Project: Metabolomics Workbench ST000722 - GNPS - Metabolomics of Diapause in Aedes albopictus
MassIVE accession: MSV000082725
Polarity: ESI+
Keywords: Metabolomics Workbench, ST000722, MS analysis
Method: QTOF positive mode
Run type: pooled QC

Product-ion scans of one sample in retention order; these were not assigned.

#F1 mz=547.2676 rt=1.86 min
m/z 91.0505[1] 104.1029[2] 119.0838[16] 119.0933[4] 129.0527[2] 133.0645[8] 133.0907[2] 146.9860[1] 219.0519[2] 239.1444[2] 279.1212[15] 293.1867[2] 319.1918[2] 340.2944[2] 361.0927[2] 403.2211[3] 413.1918[17] 413.2180[7] 443.2318[2] 450.3884[6] 467.4100[3] 487.2008[19] 487.2654[9] 488.2461[2] 488.2801[24] 529.2922[2] 530.3740[4] 547.2687[100]

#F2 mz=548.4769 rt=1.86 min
m/z 86.0965[1] 119.0850[3] 120.0864[1] 133.0704[1] 162.9560[3] 184.0724[1] 241.1936[5] 263.1235[1] 279.1170[1] 308.2971[3] 327.2827[1] 327.3086[1] 411.1880[1] 488.2105[1] 489.2377[20] 531.1750[1] 531.2628[1] 531.2809[6] 546.5907[1] 548.4802[100]

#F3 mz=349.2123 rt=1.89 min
m/z 59.0635[1] 71.0567[1] 119.0897[1] 135.0767[2] 149.0276[1] 164.1517[1] 175.1268[3] 176.1343[2] 187.1406[1] 197.0706[1] 220.1215[3] 221.1263[8] 235.1436[3] 235.1537[1] 236.1483[20] 296.9149[2] 314.1346[6] 314.2789[1] 314.3052[1] 314.9173[2] 331.1512[2] 331.9589[8] 332.0044[1] 332.1471[3] 332.1622[3] 332.3005[1] 332.3156[1] 349.2112[100]

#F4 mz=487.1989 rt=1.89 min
m/z 119.0893[1] 157.0603[1] 209.0819[1] 219.0538[10] 293.1766[2] 353.1280[6] 367.2095[2] 426.2623[1] 427.2367[1] 444.2771[3] 470.2697[1] 485.6520[1] 487.2003[100]

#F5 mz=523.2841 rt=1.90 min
m/z 59.0628[9] 86.0974[3] 104.1074[16] 105.1104[4] 124.9999[5] 184.0731[100] 185.0762[26] 340.2932[6] 505.3463[47] 521.6873[4]

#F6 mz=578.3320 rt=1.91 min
m/z 88.1149[8] 174.1309[2] 192.9569[3] 272.1973[3] 393.0893[4] 435.1674[6] 437.3312[4] 449.1335[3] 449.1711[2] 457.2029[98] 517.1602[12] 517.2271[3] 518.2566[100] 520.3473[3] 543.3175[4] 561.2706[3] 578.3397[52]

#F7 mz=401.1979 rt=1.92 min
m/z 59.0621[2] 60.0869[1] 85.0296[5] 86.0331[1] 89.1149[1] 240.2469[1] 267.1675[1] 281.1727[2] 299.1779[1] 319.1968[16] 341.0870[3] 341.1868[23] 342.2603[5] 360.2162[3] 383.3188[2] 401.1981[100]

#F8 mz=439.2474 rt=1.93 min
m/z 133.0638[2] 135.0807[5] 207.0988[5] 263.1280[5] 305.1754[2] 319.1938[100] 320.1990[3] 379.2164[25] 439.2468[50]

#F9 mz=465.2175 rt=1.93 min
m/z 59.0614[3] 119.0862[8] 143.0845[4] 147.0263[3] 149.0531[3] 165.0589[3] 167.0621[5] 195.0547[3] 197.0723[13] 207.1160[3] 220.1250[42] 221.1344[4] 222.1425[5] 223.1499[14] 225.0701[7] 235.1472[100] 236.1522[2] 237.1640[20] 249.1697[2] 259.0145[4] 281.1035[13] 299.1249[6] 313.1330[15] 325.2220[7] 331.1443[55] 405.1876[5] 405.3104[5] 465.2170[49]

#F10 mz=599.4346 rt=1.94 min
m/z 319.1949[100] 470.2315[3] 526.2914[3] 599.4346[72]

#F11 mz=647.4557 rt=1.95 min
m/z 59.0607[1] 184.0620[1] 227.1214[1] 293.1793[11] 319.1936[22] 337.1973[1] 341.2722[1] 367.1349[1] 367.2192[5] 367.2476[1] 369.2039[1] 369.2765[1] 369.3043[1] 484.3517[2] 612.4411[1] 630.4542[1] 647.4593[100]

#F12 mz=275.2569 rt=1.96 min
m/z 57.0723[10] 59.0625[21] 89.0659[26] 107.0676[42] 191.1101[38] 215.1055[20] 216.1304[100] 258.1342[87] 275.2569[90]

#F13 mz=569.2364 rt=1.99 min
m/z 104.1073[1] 184.0720[4] 185.0786[1] 453.1282[1] 472.1752[1] 493.3449[3] 508.1500[1] 509.1861[3] 510.3552[8] 511.3602[37] 569.2358[100]

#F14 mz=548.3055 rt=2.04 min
m/z 119.0855[44] 133.0646[11] 235.1478[4] 243.1024[2] 263.1279[18] 307.1177[7] 397.2012[19] 411.1797[11] 489.2376[9] 531.2734[100] 548.3050[64]

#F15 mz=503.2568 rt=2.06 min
m/z 83.0496[5] 133.0649[2] 171.1157[5] 175.0159[3] 227.0440[6] 229.0028[3] 257.0579[7] 283.1086[6] 313.1201[34] 369.1802[4] 369.1921[3] 391.1241[3] 435.1689[4] 447.1912[56] 460.2457[2] 486.2846[5] 503.2559[100]

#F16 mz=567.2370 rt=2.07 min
m/z 59.0622[11] 507.2349[1] 525.2154[2] 526.2178[1] 526.2422[15] 567.2385[100]

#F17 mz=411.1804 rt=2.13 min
m/z 105.0682[7] 133.0641[63] 177.1101[6] 215.0948[10] 243.0937[2] 261.1231[3] 291.2070[3] 296.1793[3] 304.6913[1] 394.2935[3] 411.1815[100]

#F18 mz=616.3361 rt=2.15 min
m/z 86.0722[16] 86.1009[2] 119.0862[1] 315.1591[2] 416.2566[1] 417.2521[2] 433.2756[1] 453.3527[1] 473.2701[2] 475.2480[2] 498.1668[5] 529.3303[4] 532.3416[2] 556.2925[2] 557.1384[1] 557.1628[5] 557.1726[2] 561.1266[2] 581.3932[2] 581.4136[1] 599.2970[4] 616.3396[100]

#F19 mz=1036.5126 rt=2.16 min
m/z 119.0853[3] 307.1170[2] 397.2001[7] 411.1813[3] 531.2731[100] 548.2996[50] 1036.5111[40]

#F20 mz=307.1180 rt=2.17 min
m/z 55.0536[7] 79.0565[6] 83.0468[3] 133.0583[7] 133.0654[28] 209.1557[14] 307.1143[100]

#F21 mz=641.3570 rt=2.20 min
m/z 70.0676[1] 111.0907[40] 153.1355[3] 293.1424[1] 301.2189[1] 397.2017[1] 511.1719[1] 521.2343[3] 521.2845[1] 531.2621[3] 531.2894[2] 548.2996[1] 581.2402[2] 581.4706[2] 624.4416[2] 641.3543[100]

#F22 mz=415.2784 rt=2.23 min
m/z 119.0858[4] 295.1951[100] 313.2045[3] 355.2155[23] 415.2830[66]

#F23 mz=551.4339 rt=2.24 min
m/z 119.0856[12] 120.0888[9] 121.0910[2] 264.1293[4] 294.2637[2] 295.1934[54] 313.2075[2] 399.2002[3] 400.2199[3] 414.1870[4] 491.2194[3] 510.2248[3] 534.2824[100] 551.4310[26]

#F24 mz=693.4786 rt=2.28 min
m/z 377.1979[7] 437.2059[4] 573.4156[75] 633.4241[100] 651.4370[12]

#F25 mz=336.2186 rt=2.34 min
m/z 137.1017[4] 295.1931[100] 301.1745[3] 313.1971[5] 319.0765[5] 319.2638[2] 319.2944[7]

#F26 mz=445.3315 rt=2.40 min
m/z 59.0631[20] 123.1179[1] 174.1269[9] 199.1378[2] 214.1579[7] 220.9710[2] 301.1352[1] 325.2039[51] 327.2350[1] 343.2169[3] 355.2215[4] 369.2363[2] 382.3852[1] 385.1187[2] 385.1644[2] 385.2135[4] 385.2328[5] 385.2588[13] 385.2804[2] 387.2389[2] 387.2812[33] 404.2148[6] 404.2949[2] 409.2529[1] 427.3216[5] 428.3676[6] 428.3878[3] 445.3298[100]

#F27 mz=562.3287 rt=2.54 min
m/z 59.0617[2] 86.0950[1] 104.1051[2] 119.0842[5] 133.0665[1] 133.1010[2] 277.1409[2] 307.1329[1] 307.2566[1] 341.2896[1] 397.1821[1] 397.2172[1] 411.1743[1] 411.2086[1] 442.1648[1] 461.2629[1] 502.3721[1] 503.2160[1] 503.2452[8] 504.3392[1] 521.2815[1] 527.9020[1] 531.2700[2] 531.2888[1] 545.2350[3] 545.2905[19] 562.3235[100]

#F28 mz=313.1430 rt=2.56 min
m/z 65.0414[6] 81.0709[2] 91.0556[81] 149.0225[100] 161.1268[3] 205.0819[43] 212.1270[8] 220.1251[7] 222.2061[4] 235.1500[5] 239.0680[10] 239.0822[3] 245.2407[3] 281.2441[6] 295.2177[5] 313.1403[63]

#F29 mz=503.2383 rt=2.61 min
m/z 59.0606[6] 147.0125[9] 147.0230[14] 254.9887[15] 321.0242[58] 369.2235[14] 373.2769[18] 377.0847[100] 377.1047[46] 383.2549[19] 433.1520[87] 443.2679[10]

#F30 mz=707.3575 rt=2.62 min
m/z 71.0617[21] 174.1237[1] 177.1408[1] 305.2351[1] 347.2592[1] 553.2469[3] 553.2885[2] 581.2259[4] 637.2850[3] 637.3173[2] 647.4307[1] 654.3408[1] 672.1171[1] 677.2856[1] 707.3562[100]

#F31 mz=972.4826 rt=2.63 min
m/z 581.2407[15] 637.3035[100] 638.3062[12] 654.3305[32] 655.3335[3] 972.4816[25]

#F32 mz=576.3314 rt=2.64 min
m/z 119.0861[26] 133.0658[5] 263.1285[10] 279.1211[2] 307.1142[4] 397.1979[11] 411.1780[3] 411.1981[3] 531.2709[100] 576.3310[89]

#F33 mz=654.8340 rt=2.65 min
m/z 337.0243[6] 393.0866[5] 469.1168[4] 525.1816[16] 526.1816[4] 581.2430[58] 582.2474[19] 637.3051[100] 638.3102[61]

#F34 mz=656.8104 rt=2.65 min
m/z 525.1806[4] 526.1825[3] 527.1852[8] 581.2410[13] 582.2466[10] 583.2504[39] 584.2432[3] 637.3054[36] 638.3092[3] 639.3111[100] 640.3118[16] 654.3252[4] 654.3514[2] 656.8087[11]

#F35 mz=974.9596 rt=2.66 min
m/z 525.1810[2] 581.2421[13] 637.3051[100] 638.3077[17] 639.3105[7] 640.3181[3] 654.3288[20] 655.3315[4] 659.2850[75] 660.2911[8] 966.4485[3] 974.9604[70]

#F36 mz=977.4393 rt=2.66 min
m/z 659.2869[100] 660.2906[9] 977.4357[79]

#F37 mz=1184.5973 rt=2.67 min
m/z 119.0855[3] 397.2032[6] 411.1822[3] 531.2744[100] 548.2985[14] 637.3058[7] 654.3353[2] 1184.5997[47]

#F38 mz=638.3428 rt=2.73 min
m/z 337.0235[7] 338.0279[3] 393.0860[6] 394.0904[6] 469.1162[2] 470.1255[4] 525.1792[9] 526.1837[27] 581.2427[17] 582.2466[100] 621.3134[2]

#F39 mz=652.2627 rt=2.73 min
m/z 467.3868[2] 579.2213[6] 579.2498[5] 635.2899[100]

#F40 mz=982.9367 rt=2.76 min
m/z 174.1239[8] 347.2408[18] 347.2599[3] 347.2752[4] 379.2783[3] 453.1555[16] 553.2671[8] 569.2161[7] 581.2339[15] 637.2770[16] 637.3090[82] 638.3080[8] 654.3063[3] 654.3260[19] 659.2901[5] 660.2745[16] 675.2524[100] 675.2918[6] 676.2559[14] 921.1049[4] 951.7366[2] 952.6447[4] 952.9039[2] 982.9322[35]

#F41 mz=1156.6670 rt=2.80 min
m/z 174.1266[12] 347.2479[100] 520.3677[31] 1156.6667[99]

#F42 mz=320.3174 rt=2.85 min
m/z 57.0743[4] 69.0752[2] 89.0609[31] 107.0702[100] 171.1048[3] 183.1065[3] 303.1483[3] 303.1745[9] 303.2202[2] 303.2922[97] 320.3152[52]

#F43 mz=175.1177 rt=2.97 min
m/z 60.0593[6] 60.0673[3] 70.0665[41] 97.0796[4] 116.0672[7] 116.0737[7] 130.0959[20] 157.1074[1] 158.0911[12] 175.1207[100]

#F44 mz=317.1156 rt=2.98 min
m/z 59.0641[3] 88.1150[4] 111.0858[2] 138.1023[1] 159.0781[2] 216.0913[1] 256.9458[1] 256.9733[17] 317.1127[100]

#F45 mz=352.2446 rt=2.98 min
m/z 59.0602[6] 74.0976[100] 88.1110[2] 141.1350[2] 149.0189[9] 279.0890[5] 311.1708[3] 335.2981[7] 352.2494[75]

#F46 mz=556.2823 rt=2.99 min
m/z 107.0495[2] 159.0798[14] 175.0161[3] 207.0298[2] 223.0630[5] 224.0638[3] 225.0622[4] 231.0771[5] 253.1193[2] 267.0024[3] 267.9989[3] 268.9988[5] 282.0535[3] 283.0535[5] 297.0780[2] 355.0704[8] 356.0721[5] 357.0698[21] 371.1022[11] 372.1027[8] 373.0992[36] 483.1949[8] 521.1360[3] 539.1472[4] 539.1817[2] 539.2553[100] 556.2767[22]

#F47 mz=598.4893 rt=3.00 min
m/z 59.0614[9] 60.0660[3] 133.0838[4] 159.0777[2] 175.1020[1] 175.1149[1] 177.1092[4] 213.0927[2] 225.0827[1] 269.1479[7] 319.1255[3] 325.2168[24] 343.3193[4] 371.2367[2] 375.1829[2] 375.2007[7] 404.1847[4] 431.2600[17] 452.2614[2] 456.1243[9] 487.3391[2] 511.3401[1] 538.2274[2] 538.2863[2] 539.2521[5] 581.4698[18] 581.4816[6] 598.4918[100]

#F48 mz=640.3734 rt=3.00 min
m/z 88.1124[1] 101.1097[1] 102.1273[13] 297.2702[3] 334.2422[1] 539.2463[2] 539.2708[1] 623.4496[2] 640.3714[100]

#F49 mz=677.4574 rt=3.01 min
m/z 59.0631[1] 139.1233[1] 174.1275[21] 184.0778[1] 347.2444[13] 371.2485[2] 504.3322[6] 504.3565[3] 505.3308[1] 579.5316[1] 604.3833[1] 617.1838[9] 617.2327[1] 641.3047[1] 675.3151[2] 677.4600[100]

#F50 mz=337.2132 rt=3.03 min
m/z 59.0623[100] 225.1508[4] 279.0921[5] 337.2104[60]

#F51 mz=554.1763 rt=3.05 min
m/z 207.0305[7] 223.0625[22] 266.9976[15] 281.0501[18] 297.0877[4] 341.0173[3] 355.0686[58] 371.1007[100] 419.1810[4] 420.1872[10] 445.1191[3] 519.1431[4] 537.1521[10] 537.4363[6] 552.4990[2] 554.1706[24]
